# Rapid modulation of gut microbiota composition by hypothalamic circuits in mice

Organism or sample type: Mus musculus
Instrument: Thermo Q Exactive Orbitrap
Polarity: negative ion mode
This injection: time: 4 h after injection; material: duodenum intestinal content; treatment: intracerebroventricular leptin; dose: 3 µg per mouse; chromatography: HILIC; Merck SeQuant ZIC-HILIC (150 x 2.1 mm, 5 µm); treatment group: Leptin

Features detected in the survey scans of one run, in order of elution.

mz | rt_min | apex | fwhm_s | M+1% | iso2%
170.8344 | 21.85 | 1.1e5 | 55 | - | -
248.8877 | 21.85 | 5.0e4 | 26 | - | -
154.0588 | 21.85 | 3.5e4 | 42 | - | -
114.9911 | 21.85 | 3.1e4 | 29 | - | -
90.9811 | 21.90 | 4.6e5 | 55 | - | -
172.8313 | 21.90 | 6.4e4 | 55 | - | -
228.9991 | 21.96 | 1.5e5 | 29 | - | -
188.9340 | 21.96 | 5.1e4 | 113 | - | -
199.8506 | 21.96 | 4.6e4 | 39 | - | -
144.0466 | 21.96 | 3.9e4 | 26 | - | -
168.8373 | 22.01 | 8.1e4 | 48 | - | -
192.0675 | 22.01 | 7.5e4 | 48 | - | -
91.0975 | 22.01 | 4.1e4 | 45 | - | -
216.8846 | 22.01 | 3.9e4 | 84 | - | -
189.8707 | 22.01 | 3.8e4 | 58 | - | -
467.3012 | 22.01 | 3.7e4 | 19 | - | -
165.0760 | 22.01 | 3.0e4 | 39 | - | -
130.0634 | 22.06 | 4.0e4 | 39 | - | -
73.9708 | 22.06 | 3.4e4 | 29 | - | -
173.9664 | 22.06 | 3.0e4 | 19 | - | -
195.8561 | 22.12 | 4.7e4 | 74 | - | -
401.2913 | 22.12 | 3.8e4 | 132 | - | -
155.0475 | 22.12 | 3.4e4 | 77 | - | -
210.9321 | 22.12 | 3.3e4 | 42 | - | -
187.8725 | 22.17 | 6.1e4 | 184 | - | -
400.2793 | 22.17 | 4.5e4 | 161 | - | -
185.8461 | 22.17 | 4.4e4 | 39 | - | -
172.0989 | 22.17 | 3.7e4 | 29 | - | -
117.0572 | 22.23 | 6.8e4 | 370 | - | -
90.9733 | 22.28 | 3.8e4 | 29 | - | -
144.9930 | 22.28 | 3.8e4 | 13 | - | -
190.0552 | 22.28 | 3.1e4 | 26 | - | -
137.0369 | 22.28 | 3.0e4 | 13 | - | -
192.0343 | 22.28 | 2.9e4 | 26 | - | -
143.8662 | 22.33 | 1.3e5 | 103 | - | -
228.0647 | 22.33 | 5.2e4 | 81 | - | -
214.9541 | 22.33 | 4.5e4 | 26 | - | -
114.0208 | 22.33 | 3.5e4 | 45 | - | -
127.0526 | 22.33 | 3.0e4 | 26 | - | -
183.8492 | 22.44 | 5.2e4 | 161 | - | -
